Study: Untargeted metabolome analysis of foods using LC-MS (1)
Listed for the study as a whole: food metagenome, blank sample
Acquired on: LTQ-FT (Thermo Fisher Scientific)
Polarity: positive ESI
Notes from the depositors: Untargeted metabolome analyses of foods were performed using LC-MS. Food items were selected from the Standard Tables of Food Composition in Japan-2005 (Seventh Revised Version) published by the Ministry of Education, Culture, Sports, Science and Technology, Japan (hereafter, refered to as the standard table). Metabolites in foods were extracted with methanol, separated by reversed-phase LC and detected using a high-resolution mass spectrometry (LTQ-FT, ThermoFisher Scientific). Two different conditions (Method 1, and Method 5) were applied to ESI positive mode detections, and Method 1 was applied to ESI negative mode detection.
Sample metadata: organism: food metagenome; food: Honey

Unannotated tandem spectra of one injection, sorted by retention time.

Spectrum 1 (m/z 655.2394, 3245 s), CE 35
272.172 = 15
358.189 = 10
455.168 = 22
482.026 = 12
492.458 = 11
493.547 = 16
569.873 = 17
594.800 = 16
600.848 = 13
611.334 = 10
618.892 = 24
625.216 = 13
636.664 = 11
637.376 = 100

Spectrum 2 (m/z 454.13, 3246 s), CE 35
253.001 = 4
254.062 = 3
392.208 = 3
418.211 = 3
435.534 = 18
436.173 = 100

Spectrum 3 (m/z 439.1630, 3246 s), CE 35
195.137 = 3
221.102 = 10
239.116 = 100
257.003 = 5
319.048 = 2
348.996 = 5
379.037 = 2
421.297 = 32

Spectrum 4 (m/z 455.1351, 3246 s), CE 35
219.110 = 2
236.967 = 5
255.024 = 58
255.997 = 10
272.737 = 5
437.147 = 100
438.146 = 35

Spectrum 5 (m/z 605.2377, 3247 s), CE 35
276.978 = 51
405.193 = 84
416.811 = 46
425.106 = 28
426.391 = 37
442.085 = 28
443.187 = 58
455.974 = 42
478.096 = 29
509.306 = 33
515.047 = 34
586.350 = 100
587.260 = 58
588.004 = 50

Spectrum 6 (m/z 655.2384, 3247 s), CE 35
314.213 = 27
358.096 = 100
455.325 = 97
475.310 = 47
509.390 = 71
557.085 = 31
565.535 = 64
619.254 = 29
626.898 = 39
636.449 = 74
637.429 = 36

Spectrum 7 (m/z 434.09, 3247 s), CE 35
314.128 = 34
334.981 = 2
338.128 = 5
344.046 = 51
356.008 = 3
372.441 = 3
375.018 = 3
376.172 = 2
385.451 = 4
386.086 = 13
390.050 = 3
415.414 = 8
416.095 = 100

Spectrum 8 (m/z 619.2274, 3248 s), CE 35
298.943 = 23
411.406 = 21
417.133 = 11
419.106 = 88
436.689 = 17
439.216 = 100
456.238 = 16
474.042 = 14
554.621 = 12
582.717 = 18
584.659 = 27
601.205 = 71
602.288 = 13
606.912 = 26

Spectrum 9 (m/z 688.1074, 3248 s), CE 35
445.661 = 13
488.054 = 20
507.929 = 78
509.058 = 23
510.280 = 41
525.320 = 10
567.910 = 25
579.852 = 100
609.648 = 10
610.316 = 27
622.029 = 16
628.893 = 13
640.215 = 42
670.017 = 100

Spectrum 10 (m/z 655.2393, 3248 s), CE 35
238.789 = 45
263.128 = 61
276.163 = 40
435.654 = 35
455.404 = 80
475.252 = 31
477.271 = 25
493.350 = 100
556.890 = 40
569.434 = 99
611.874 = 54
635.237 = 27
636.517 = 45
637.147 = 24

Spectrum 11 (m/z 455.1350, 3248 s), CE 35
237.105 = 6
255.020 = 57
256.110 = 8
272.768 = 7
437.113 = 100
438.121 = 33

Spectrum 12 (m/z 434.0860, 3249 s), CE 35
314.187 = 38
326.203 = 5
343.798 = 32
373.812 = 5
375.049 = 3
384.237 = 7
386.015 = 11
397.816 = 6
415.913 = 100
